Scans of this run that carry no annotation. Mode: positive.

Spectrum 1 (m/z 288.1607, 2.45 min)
strong (>30%): 70.063 110.072 178.135 223.154 251.152
medium (5-30%): 86.096 93.042 111.065 116.071 130.066 136.088 138.065 155.094 165.023 181.112 183.146 199.096 204.100 205.149 206.127 220.149 221.153 224.158 227.021 229.158 233.125 252.120 253.175

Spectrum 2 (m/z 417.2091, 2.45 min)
strong (>30%): 127.087 155.082
medium (5-30%): 70.062 71.069 104.052 107.045 116.067 128.089 132.083 140.065 156.085 159.119 168.116 207.066 216.073 217.135 226.109 238.131 279.133 284.143 322.142
weak (<5%): 86.092 120.079 183.106 245.136 249.184 254.078 272.159

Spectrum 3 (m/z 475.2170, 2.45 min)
strong (>30%): 229.157
medium (5-30%): 84.047 114.054 120.067 138.095 171.076 175.130 183.149 192.125 195.158 197.165 199.177 201.116 211.145 216.139 219.082 230.153 245.131 247.098 254.119 259.091 270.102 280.146 337.177 341.166 355.140 360.191 472.253

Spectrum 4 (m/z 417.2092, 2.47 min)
strong (>30%): 127.085 155.081
medium (5-30%): 70.066 101.076 116.071 120.081 141.115 143.121 157.080 159.060 162.016 175.114 181.099 188.073 198.126 205.049 217.135 223.081 229.154 245.122 247.136 263.135 295.051 322.142 323.173 345.655 351.653 372.255

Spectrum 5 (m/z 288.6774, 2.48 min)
strong (>30%): 110.070 178.131 223.156
medium (5-30%): 70.061 83.062 93.045 95.055 111.074 112.095 116.073 122.073 135.071 142.086 179.130 190.133 191.110 194.135 204.082 206.127 212.072 221.020 224.164 231.101 250.151 251.149
weak (<5%): 86.092 137.078 139.056

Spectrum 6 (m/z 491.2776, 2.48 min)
strong (>30%): 136.075 229.153 245.128
medium (5-30%): 72.077 114.088 118.064 119.084 120.081 147.075 171.070 183.144 195.117 211.141 217.134 230.156 233.126 235.148 243.084 247.047 253.144 261.123 262.137 263.132 273.085 356.836 364.126 383.168 491.279

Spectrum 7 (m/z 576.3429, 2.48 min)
strong (>30%): 110.070 183.151 211.143 223.155 251.151
medium (5-30%): 136.058 155.153 166.062 178.135 179.140 184.153 212.151 224.159 226.122 229.162 233.131 245.122 252.156 286.141 293.116 298.169 315.145 324.224 326.209 433.281 448.215 461.286 469.721

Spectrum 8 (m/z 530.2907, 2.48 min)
strong (>30%): 155.080 217.129 229.153 245.127 383.228
medium (5-30%): 70.061 120.081 127.079 143.114 148.059 169.095 183.145 207.080 218.132 220.073 230.158 238.091 262.116 263.135 266.028 270.144 284.139 286.177 302.148 335.246 368.178 384.217 408.156

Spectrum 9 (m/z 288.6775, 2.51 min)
strong (>30%): 110.071 178.133 223.155
medium (5-30%): 70.062 86.097 93.044 95.055 111.076 116.069 166.127 181.111 183.148 193.133 206.132 224.162 233.138 234.128 251.150
weak (<5%): 63.025 84.076 120.065 123.054 179.143 194.121 202.111 207.137 252.141 269.083

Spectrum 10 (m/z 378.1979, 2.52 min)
strong (>30%): 70.065 86.096 157.062 167.080 175.069 184.109 195.075 203.065 212.103 229.156 309.141
medium (5-30%): 87.055 115.060 122.054 125.074 150.054 168.079 183.143 201.118 204.064 209.135 211.137 213.085 230.159 239.144 270.147 280.130 326.171

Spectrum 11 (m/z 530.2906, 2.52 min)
strong (>30%): 155.079 217.129 229.156
medium (5-30%): 70.066 86.098 127.084 183.147 206.155 230.154 245.124 251.171 254.149 263.140 270.147 274.161 284.129 286.107 286.173 288.735 331.673 341.137 343.200 382.138 383.229 397.169 399.191 415.139 473.085

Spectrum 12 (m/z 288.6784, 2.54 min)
strong (>30%): 110.071 178.133 223.156
medium (5-30%): 70.064 116.072 206.132 251.149
weak (<5%): 83.060 86.094 93.044 94.049 95.060 111.075 117.073 122.069 138.063 141.100 155.093 158.057 179.135 183.156 194.118 207.130 224.155 225.163 234.125 252.156 253.155

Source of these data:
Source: Pseudomonas aeruginosa
Acquired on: microTOF LC
Genotype: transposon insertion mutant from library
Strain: PA14
Extract: ethyl acetate/methanol
Data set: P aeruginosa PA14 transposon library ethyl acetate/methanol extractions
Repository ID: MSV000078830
